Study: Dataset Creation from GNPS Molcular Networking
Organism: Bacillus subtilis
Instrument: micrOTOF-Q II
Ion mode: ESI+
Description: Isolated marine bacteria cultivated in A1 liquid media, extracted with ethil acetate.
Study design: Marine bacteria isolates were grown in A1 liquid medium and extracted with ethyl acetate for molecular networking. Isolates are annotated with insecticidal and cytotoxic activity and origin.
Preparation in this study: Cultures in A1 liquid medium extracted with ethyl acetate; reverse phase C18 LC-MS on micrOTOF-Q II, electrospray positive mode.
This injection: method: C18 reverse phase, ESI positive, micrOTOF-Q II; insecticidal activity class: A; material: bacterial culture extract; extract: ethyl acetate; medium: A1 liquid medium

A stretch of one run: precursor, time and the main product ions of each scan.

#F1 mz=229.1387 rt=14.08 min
#M/Z	rel. int.
100.079	13
103.053	66
107.052	100
110.070	14
111.074	13
117.065	17
119.082	25
120.068	30
135.094	37
136.981	22
170.092	20
196.991	13
211.079	19
213.115	15

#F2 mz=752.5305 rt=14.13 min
#M/Z	rel. int.
109.100	16
277.219	14
295.227	39
296.236	8
313.238	18
324.114	8
348.270	100
349.277	18
353.236	20
387.250	12
389.268	15
405.257	16
424.130	13
425.138	9

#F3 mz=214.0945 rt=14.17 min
#M/Z	rel. int.
97.005	15
98.001	4
99.024	25
112.021	10
113.030	8
126.035	100
127.038	5
128.033	4

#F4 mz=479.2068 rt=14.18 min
#M/Z	rel. int.
110.054	12
295.122	16
324.110	13
332.113	17
335.240	13
350.132	21
361.107	13
391.154	17
410.262	45
411.266	17
428.278	100
429.291	16
446.281	26
464.304	20

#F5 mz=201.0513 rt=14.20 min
#M/Z	rel. int.
89.031	9
102.043	19
103.049	74
104.061	8
105.076	7
114.038	10
115.053	85
116.053	17
117.056	10
128.054	16
130.063	100
131.074	14
142.159	8
155.052	8

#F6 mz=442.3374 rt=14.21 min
#M/Z	rel. int.
117.093	100
118.092	17
269.109	46
270.112	14
291.215	11
312.110	17
324.112	19
351.232	12
387.252	22
398.328	15
424.136	17
425.318	39
426.306	28
440.164	48

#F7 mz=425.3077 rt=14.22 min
#M/Z	rel. int.
261.083	50
285.150	45
309.116	99
323.179	51
337.206	43
350.115	49
353.258	57
388.240	77
391.279	91
394.191	43
406.214	51
407.217	60
409.266	52
423.238	100

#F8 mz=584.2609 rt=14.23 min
#M/Z	rel. int.
268.092	5
306.109	3
310.093	4
318.125	3
319.117	7
320.147	3
351.148	36
352.153	9
362.132	9
365.140	4
375.159	3
394.152	6
395.163	4
584.266	100

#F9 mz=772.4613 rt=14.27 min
#M/Z	rel. int.
121.060	47
313.090	21
323.172	21
324.109	31
340.116	21
347.206	21
353.228	26
369.228	21
379.230	36
418.234	26
435.191	22
755.434	62
756.433	27
772.469	100

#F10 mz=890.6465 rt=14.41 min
#M/Z	rel. int.
337.253	41
338.250	46
354.270	35
412.283	88
413.287	100
414.289	48
430.293	62
431.290	34
466.314	78
467.319	80
484.341	47
488.291	62
874.626	92
875.617	91

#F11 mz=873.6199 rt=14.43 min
#M/Z	rel. int.
312.113	27
337.256	11
338.249	13
354.277	8
408.299	13
412.283	13
413.292	10
424.159	14
430.284	13
448.301	7
466.310	17
467.317	10
469.186	100
470.189	22

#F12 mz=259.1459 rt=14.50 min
#M/Z	rel. int.
106.026	5
107.061	8
108.070	2
109.030	2
119.049	2
122.079	4
124.038	15
125.046	2
135.089	9
137.056	3
173.104	1
185.081	2
244.119	2
259.142	100

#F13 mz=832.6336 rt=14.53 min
#M/Z	rel. int.
319.244	15
337.256	34
338.257	28
354.277	64
355.282	37
372.292	29
373.291	12
408.308	100
409.313	46
427.271	28
428.263	11
815.622	22
816.615	53
817.608	30

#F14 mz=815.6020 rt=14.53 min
#M/Z	rel. int.
337.255	27
338.266	12
354.278	57
355.273	36
372.292	14
373.278	33
374.275	15
390.303	12
391.294	20
408.312	100
409.310	38
410.310	10
411.191	9
488.308	8

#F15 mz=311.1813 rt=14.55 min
#M/Z	rel. int.
92.055	12
106.074	11
117.058	11
123.115	19
267.061	33
275.193	13
277.218	12
280.112	9
280.178	11
284.166	10
293.222	10
298.042	12
309.210	11
311.180	100

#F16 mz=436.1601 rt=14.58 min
#M/Z	rel. int.
105.067	18
269.112	15
283.088	59
306.111	22
310.096	32
311.099	17
365.275	31
366.297	18
383.287	46
385.237	24
401.297	47
418.155	100
419.164	24
419.312	42

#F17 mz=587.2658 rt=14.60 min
#M/Z	rel. int.
105.070	10
130.085	17
295.118	4
308.113	6
309.116	5
336.111	44
337.107	12
338.110	5
354.118	3
440.170	4
458.185	100
459.191	41
460.196	4
587.264	24

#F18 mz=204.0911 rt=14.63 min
#M/Z	rel. int.
60.887	30
91.050	30
98.052	46
103.060	45
104.046	66
105.068	100
128.048	56
129.059	49
130.096	46
144.040	28
146.049	37

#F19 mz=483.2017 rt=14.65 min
#M/Z	rel. int.
95.044	18
268.099	12
269.107	57
270.112	9
293.108	8
295.124	13
307.123	15
312.113	100
313.114	18
337.136	10
338.128	12
350.125	12
380.139	12
424.164	23

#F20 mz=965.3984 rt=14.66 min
#M/Z	rel. int.
95.045	8
269.106	5
312.112	42
313.115	29
314.120	5
338.124	7
380.144	6
381.144	4
424.161	5
483.199	100
484.203	95
485.204	17
654.298	5
655.296	9

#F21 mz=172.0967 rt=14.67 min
#M/Z	rel. int.
101.034	27
102.045	79
129.046	100
172.097	49

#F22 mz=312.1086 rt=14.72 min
#M/Z	rel. int.
91.048	49
95.044	53
107.078	53
114.091	57
116.042	51
121.065	49
132.067	66
145.103	53
254.064	53
269.096	88
277.159	100
292.206	48
296.159	48
310.118	72

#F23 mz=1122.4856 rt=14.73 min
#M/Z	rel. int.
130.087	11
350.127	67
351.130	17
479.209	35
480.208	9
481.201	3
483.199	8
495.203	11
496.194	6
640.290	100
641.290	50
642.294	12
961.399	14
962.406	8

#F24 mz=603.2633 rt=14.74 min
#M/Z	rel. int.
105.031	7
295.123	17
296.111	8
338.127	23
339.131	7
414.159	12
415.163	7
442.152	100
443.152	33
454.157	36
455.152	20
456.161	6
467.209	17
468.215	15

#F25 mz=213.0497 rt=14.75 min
#M/Z	rel. int.
89.038	36
96.041	26
102.034	99
106.063	22
114.088	30
115.047	87
116.051	34
120.045	35
126.019	31
129.046	23
130.034	100
140.041	48
142.061	22
153.143	23

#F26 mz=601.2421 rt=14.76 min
#M/Z	rel. int.
105.045	20
130.077	14
269.114	11
295.118	23
296.141	10
311.177	13
338.124	46
339.123	14
426.160	11
442.152	100
443.155	15
454.155	71
455.155	22
467.207	32

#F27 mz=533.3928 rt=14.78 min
#M/Z	rel. int.
105.060	3
107.075	3
128.103	2
145.128	5
337.252	7
480.354	3
481.378	100
482.379	28
497.372	4
499.387	62
500.387	13
517.400	25
518.398	8
531.266	2

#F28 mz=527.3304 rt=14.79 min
#M/Z	rel. int.
98.054	36
121.100	33
144.081	30
281.144	36
355.261	100
368.106	30
373.267	67
380.326	54
398.327	32
408.153	36
493.345	41
509.306	51
511.355	31
525.227	63

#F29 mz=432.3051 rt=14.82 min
#M/Z	rel. int.
105.069	16
107.076	8
121.061	8
270.130	9
321.253	17
322.238	8
337.242	8
339.266	25
344.221	8
345.142	12
372.245	9
414.304	100
415.305	29
430.298	8

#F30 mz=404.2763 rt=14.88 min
#M/Z	rel. int.
93.062	3
105.062	3
107.077	4
109.092	4
110.058	9
124.073	4
287.130	3
293.096	3
351.218	3
362.909	3
384.143	3
386.150	4
402.196	10
404.273	100

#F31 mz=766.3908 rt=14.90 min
#M/Z	rel. int.
269.097	5
297.063	5
297.114	4
312.100	4
322.102	5
336.096	4
338.118	4
348.124	8
350.138	4
404.274	7
432.190	4
479.204	4
764.397	10
766.392	100

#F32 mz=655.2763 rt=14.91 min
#M/Z	rel. int.
310.089	5
324.109	4
338.122	5
342.108	4
344.131	4
467.203	4
523.238	10
524.229	7
537.249	11
538.246	6
596.258	31
597.284	4
653.309	6
655.272	100

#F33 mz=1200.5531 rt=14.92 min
#M/Z	rel. int.
118.071	6
374.212	6
467.191	8
535.406	16
549.218	7
557.386	17
606.314	5
655.268	7
657.277	7
683.351	5
802.140	5
1133.866	6
1183.436	6
1200.560	100

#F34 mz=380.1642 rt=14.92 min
#M/Z	rel. int.
97.006	7
97.999	5
103.052	11
105.072	17
107.074	11
117.058	5
128.052	5
134.057	5
320.271	5
348.052	5
362.205	4
364.181	6
378.249	10
380.167	100

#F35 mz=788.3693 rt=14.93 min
#M/Z	rel. int.
172.073	12
252.089	12
279.044	15
350.124	14
365.236	13
389.275	17
434.208	15
437.328	12
447.132	16
455.324	13
479.213	13
639.401	13
712.807	16
788.366	100

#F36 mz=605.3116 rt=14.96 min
#M/Z	rel. int.
107.081	8
113.059	23
121.105	9
123.116	47
268.181	8
269.103	32
270.100	12
294.205	100
295.216	11
312.115	15
355.254	7
396.329	13
588.322	8
603.391	12

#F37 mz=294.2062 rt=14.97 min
#M/Z	rel. int.
93.053	43
105.061	53
106.035	81
107.087	58
109.079	42
113.021	45
135.022	49
263.197	35
269.104	35
275.183	100
277.234	35
278.090	36
279.105	45
292.260	57

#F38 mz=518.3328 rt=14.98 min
#M/Z	rel. int.
96.038	21
97.025	19
126.054	100
127.048	16
130.062	18
138.049	45
270.072	27
285.098	19
288.082	48
297.221	65
298.234	18
303.168	34
304.172	19
404.122	26

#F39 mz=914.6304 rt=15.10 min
#M/Z	rel. int.
338.254	16
455.323	59
456.331	40
458.360	13
474.323	13
490.357	11
492.356	13
494.383	63
508.361	55
509.364	100
510.196	15
510.371	66
511.226	12
511.344	22

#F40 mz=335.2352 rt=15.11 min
#M/Z	rel. int.
95.075	20
106.085	20
122.075	16
128.963	16
131.088	17
276.242	19
291.193	23
298.268	19
305.161	16
315.183	19
317.220	100
318.231	37
319.070	26
333.112	17

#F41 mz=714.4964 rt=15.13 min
#M/Z	rel. int.
269.107	35
270.106	3
272.130	2
283.087	2
310.107	3
312.114	100
313.117	3
714.492	44

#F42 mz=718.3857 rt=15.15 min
#M/Z	rel. int.
269.108	29
270.110	8
312.113	100
313.116	22
314.122	3

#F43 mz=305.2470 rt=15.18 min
#M/Z	rel. int.
91.046	49
95.089	66
96.052	26
105.077	100
106.071	39
107.075	34
119.077	34
121.025	27
131.081	26
285.160	31
287.217	43
288.217	27
296.102	33
303.126	31

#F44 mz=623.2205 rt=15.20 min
#M/Z	rel. int.
268.098	3
269.107	59
270.110	13
283.086	3
312.112	100
313.116	19
314.121	2

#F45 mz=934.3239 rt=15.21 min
#M/Z	rel. int.
126.047	4
270.109	9
271.119	5
311.091	5
312.111	100
313.116	54
314.127	10
530.353	10
531.311	6
532.241	5
532.370	5
550.332	8
593.266	4
624.245	5

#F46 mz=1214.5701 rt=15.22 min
#M/Z	rel. int.
118.063	8
308.136	5
312.118	20
389.264	6
390.262	6
399.153	5
480.224	5
496.218	7
623.209	5
656.285	4
719.414	4
805.285	4
813.553	8
1214.572	100

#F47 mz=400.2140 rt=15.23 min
#M/Z	rel. int.
91.054	6
98.003	6
99.025	16
105.066	6
113.108	4
126.036	28
130.062	7
271.110	4
327.274	6
349.202	4
364.198	10
382.201	20
384.265	4
398.340	100

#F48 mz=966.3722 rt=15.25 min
#M/Z	rel. int.
312.121	2
519.204	3
550.335	3
655.271	77
655.522	3
656.279	100
657.272	27
658.263	5

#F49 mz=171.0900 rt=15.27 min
#M/Z	rel. int.
89.034	20
101.031	31
103.054	100
104.052	50
112.026	22
115.057	66
116.056	35
117.081	25
119.052	32
126.042	24
127.054	19
129.054	26
130.152	20
155.055	19

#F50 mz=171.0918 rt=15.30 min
#M/Z	rel. int.
77.034	10
90.033	12
91.056	15
93.059	13
102.039	54
103.050	100
104.050	88
105.048	19
115.050	25
116.051	31
117.048	23
129.061	9
130.161	9
171.091	39

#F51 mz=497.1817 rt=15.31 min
#M/Z	rel. int.
280.140	19
293.103	45
295.125	47
321.099	42
322.105	13
353.133	19
355.134	27
364.110	100
395.147	21
396.131	69
398.151	40
424.117	14
447.300	15
495.298	20

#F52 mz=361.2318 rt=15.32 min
#M/Z	rel. int.
95.080	4
105.070	3
117.068	3
131.053	3
258.118	3
288.118	4
289.233	3
307.219	4
314.193	3
331.081	3
344.134	3
345.104	4
359.165	4
361.233	100

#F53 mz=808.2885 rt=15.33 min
#M/Z	rel. int.
269.095	37
312.114	30
313.118	42
351.213	32
353.134	37
353.241	38
396.133	66
397.136	61
398.156	35
403.250	28
497.192	55
498.179	32
655.265	100
656.289	46

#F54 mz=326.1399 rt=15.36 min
#M/Z	rel. int.
105.068	29
130.067	27
262.099	31
263.097	19
264.084	94
265.089	21
280.138	100
281.123	31
282.095	73
292.074	29
298.134	25
310.090	97
311.082	29
324.101	42

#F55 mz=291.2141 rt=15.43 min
#M/Z	rel. int.
91.047	53
99.041	31
103.061	40
105.110	32
106.072	46
109.992	31
120.083	32
137.087	28
141.073	30
273.124	31
275.193	29
282.093	35
289.205	28
289.291	100

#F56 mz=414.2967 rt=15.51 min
#M/Z	rel. int.
103.071	36
133.081	35
257.149	34
258.115	47
270.091	34
306.087	37
319.263	37
321.263	44
379.237	40
387.169	40
396.158	40
397.296	44
412.212	100
412.320	57

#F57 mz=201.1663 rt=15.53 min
#M/Z	rel. int.
91.050	100
95.077	67
100.067	31
103.049	31
105.068	52
115.048	25
116.057	39
119.085	31
128.062	37
129.060	47
144.079	27
145.121	26
146.086	27
155.093	22

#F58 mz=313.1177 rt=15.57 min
#M/Z	rel. int.
155.062	22
253.100	6
257.054	5
263.082	26
264.081	9
267.086	9
268.103	12
269.110	33
270.104	8
277.212	6
281.094	100
282.094	22
295.108	29
299.104	18

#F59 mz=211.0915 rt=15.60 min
#M/Z	rel. int.
99.064	6
113.032	11
114.040	10
114.108	6
115.054	100
116.053	23
118.066	16
119.050	8
140.041	9
141.050	13
166.055	9
168.072	14
169.076	9
191.067	8

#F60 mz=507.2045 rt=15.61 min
#M/Z	rel. int.
268.112	29
269.114	88
312.111	88
318.177	31
337.192	32
338.132	50
342.166	34
346.187	31
355.263	33
363.142	37
373.272	51
471.342	31
490.333	35
505.330	100

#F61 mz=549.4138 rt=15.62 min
#M/Z	rel. int.
102.090	22
269.109	18
310.090	27
319.172	66
320.144	21
321.108	18
351.155	22
414.288	56
422.141	22
495.388	100
496.382	62
513.395	100
531.406	37
547.260	33

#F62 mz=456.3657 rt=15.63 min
#M/Z	rel. int.
95.073	9
105.066	8
269.098	9
294.106	8
310.091	8
321.100	26
322.106	16
364.109	56
365.111	25
367.300	18
385.305	100
387.310	9
403.316	51
419.284	11

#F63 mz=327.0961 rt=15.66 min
#M/Z	rel. int.
105.067	7
155.059	8
267.077	67
268.086	15
277.060	33
278.070	8
281.094	36
282.093	9
295.071	100
296.072	18
309.088	28
310.090	17
311.102	6
327.093	19

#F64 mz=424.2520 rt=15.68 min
#M/Z	rel. int.
91.052	17
96.037	19
105.069	100
107.080	13
119.086	30
126.051	15
138.054	30
147.118	24
335.236	13
353.247	68
354.252	11
371.261	73
372.261	19
422.254	10

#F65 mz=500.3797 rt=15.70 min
#M/Z	rel. int.
117.095	82
269.105	52
291.211	37
312.122	44
314.116	27
349.248	27
350.141	45
386.204	29
394.112	34
407.298	30
425.296	29
464.301	29
483.335	100
498.334	37

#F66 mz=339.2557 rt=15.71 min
#M/Z	rel. int.
101.044	43
105.081	67
107.087	100
269.186	90
278.069	60
279.174	72
299.098	60
303.225	40
304.233	48
309.166	50
321.081	72
321.231	66
323.133	46
323.262	55

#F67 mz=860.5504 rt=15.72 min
#M/Z	rel. int.
285.204	56
311.084	66
312.119	100
350.125	70
365.211	64
371.235	61
381.252	59
397.106	76
413.221	90
439.994	60
454.238	59
493.300	90
526.231	70
526.382	58

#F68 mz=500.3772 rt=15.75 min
#M/Z	rel. int.
107.093	15
117.091	100
294.099	13
312.102	14
313.132	38
332.134	20
342.180	14
349.149	15
425.317	15
482.304	20
483.360	47
484.362	18
498.184	25
498.318	21

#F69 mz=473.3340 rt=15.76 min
#M/Z	rel. int.
93.065	8
105.068	18
107.084	32
109.104	9
119.092	9
121.103	9
328.146	43
329.141	16
356.147	9
437.314	84
438.317	42
455.327	100
456.330	27
471.300	31

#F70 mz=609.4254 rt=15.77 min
#M/Z	rel. int.
93.067	4
105.066	4
119.089	5
311.095	4
317.106	4
340.111	4
480.194	5
573.411	10
574.392	6
590.435	4
591.414	100
592.418	37
593.411	17
607.412	50

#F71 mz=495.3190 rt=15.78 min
#M/Z	rel. int.
120.074	4
124.083	2
130.037	3
269.108	6
270.115	2
274.179	3
312.115	10
315.145	2
320.177	6
350.126	7
406.128	3
436.212	2
493.243	6
495.318	100

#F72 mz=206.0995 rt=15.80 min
#M/Z	rel. int.
101.034	18
102.041	11
103.050	8
119.049	7
128.048	100
129.046	73
130.048	8
146.058	10
152.062	33
177.068	11
178.079	64
179.079	9
204.084	9
206.100	33

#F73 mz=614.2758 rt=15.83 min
#M/Z	rel. int.
130.083	3
295.123	14
296.124	3
321.116	3
322.129	14
323.121	5
324.111	6
350.127	100
351.130	23
352.127	4
391.149	3
479.207	87
480.210	28
481.211	4

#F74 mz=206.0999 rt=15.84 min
#M/Z	rel. int.
101.037	22
102.043	15
119.047	9
128.049	100
129.046	73
130.048	8
146.057	12
152.065	28
176.061	8
177.072	10
178.079	50
179.087	9
204.082	11
206.098	31

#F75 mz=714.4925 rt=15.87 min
#M/Z	rel. int.
102.088	1
288.291	1
302.094	1
324.109	1
348.112	1
350.129	1
361.241	1
429.215	1
449.318	1
467.206	1
484.132	1
553.346	1
712.374	1
714.492	100

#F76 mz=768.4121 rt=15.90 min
#M/Z	rel. int.
288.276	6
299.062	2
300.073	2
312.115	3
350.121	3
364.137	2
366.155	3
380.139	3
381.180	3
410.179	3
448.300	3
608.291	3
766.396	10
768.404	100

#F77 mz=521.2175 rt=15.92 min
#M/Z	rel. int.
122.061	8
268.097	9
307.125	4
310.095	5
319.123	14
348.112	7
350.121	4
351.148	35
352.147	8
362.127	15
363.122	4
394.156	10
404.135	10
521.217	100

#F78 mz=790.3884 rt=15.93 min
#M/Z	rel. int.
320.201	4
345.177	4
352.208	5
353.217	5
361.242	4
362.145	5
387.157	5
391.219	5
424.315	4
432.167	5
448.313	4
470.283	5
648.256	5
790.386	100

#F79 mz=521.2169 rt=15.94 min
#M/Z	rel. int.
122.061	8
268.100	10
310.099	5
319.125	13
333.135	6
348.113	11
351.147	36
352.146	10
362.127	16
363.134	4
394.153	14
404.135	10
436.161	5
521.216	100

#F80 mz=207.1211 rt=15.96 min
#M/Z	rel. int.
101.036	34
102.041	33
103.043	11
110.069	12
112.041	12
119.048	18
128.046	81
129.046	100
130.059	26
146.058	17
152.076	19
169.067	11
178.078	31
179.081	21

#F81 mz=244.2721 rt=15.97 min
#M/Z	rel. int.
91.045	68
95.076	100
102.040	76
103.045	72
104.075	90
109.031	66
113.099	66
120.077	66
121.064	60
130.059	60
131.071	76
140.042	76
165.073	65
172.109	56

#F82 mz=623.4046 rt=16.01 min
#M/Z	rel. int.
91.058	10
102.085	17
105.068	11
126.053	10
270.112	20
283.102	15
310.096	73
311.105	23
312.109	12
482.148	13
573.392	12
590.376	13
607.407	22
623.403	100

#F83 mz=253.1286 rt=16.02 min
#M/Z	rel. int.
94.025	31
95.010	5
103.056	16
105.068	9
107.076	8
112.038	100
113.045	9
123.089	14
130.061	32
133.084	7
135.086	5
139.042	8
140.031	13
207.101	8

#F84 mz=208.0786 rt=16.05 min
#M/Z	rel. int.
94.987	24
96.000	48
97.005	85
102.039	28
106.069	24
107.047	62
110.011	27
115.053	47
118.075	25
119.030	55
125.003	100
131.077	36
178.041	30
206.097	63

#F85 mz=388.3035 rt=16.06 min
#M/Z	rel. int.
91.051	5
99.042	15
103.053	7
117.069	11
119.096	8
270.283	17
299.177	6
335.233	12
351.232	5
353.245	26
369.280	7
371.150	5
386.205	7
388.300	100

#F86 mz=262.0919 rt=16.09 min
#M/Z	rel. int.
97.006	5
99.023	18
112.022	3
113.028	6
126.036	100
127.040	8
128.032	4
262.090	34

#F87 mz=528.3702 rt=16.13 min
#M/Z	rel. int.
115.077	51
262.088	52
269.116	38
291.237	47
297.184	37
308.142	44
312.095	42
320.123	57
494.269	51
495.228	48
495.345	58
525.316	48
526.190	42
526.330	100

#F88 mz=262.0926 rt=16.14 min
#M/Z	rel. int.
97.007	5
99.023	19
112.020	3
113.028	6
126.036	100
127.039	9
128.032	4
262.091	26

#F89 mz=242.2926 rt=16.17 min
#M/Z	rel. int.
91.054	19
104.045	24
105.072	31
106.062	43
107.057	25
107.986	10
109.058	19
118.061	5
128.058	20
128.144	22
130.153	100
139.121	19
164.015	26

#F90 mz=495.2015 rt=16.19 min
#M/Z	rel. int.
268.101	15
306.114	11
319.120	11
320.119	9
348.112	100
349.118	24
350.121	6
351.148	18
362.129	31
394.155	22
404.137	7
436.165	22
437.166	8
495.199	37

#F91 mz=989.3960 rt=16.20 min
#M/Z	rel. int.
348.110	31
349.115	13
351.143	3
362.129	17
363.136	5
394.154	12
395.160	6
404.132	3
405.140	5
436.172	8
495.201	100
496.204	67
497.213	10
503.677	3
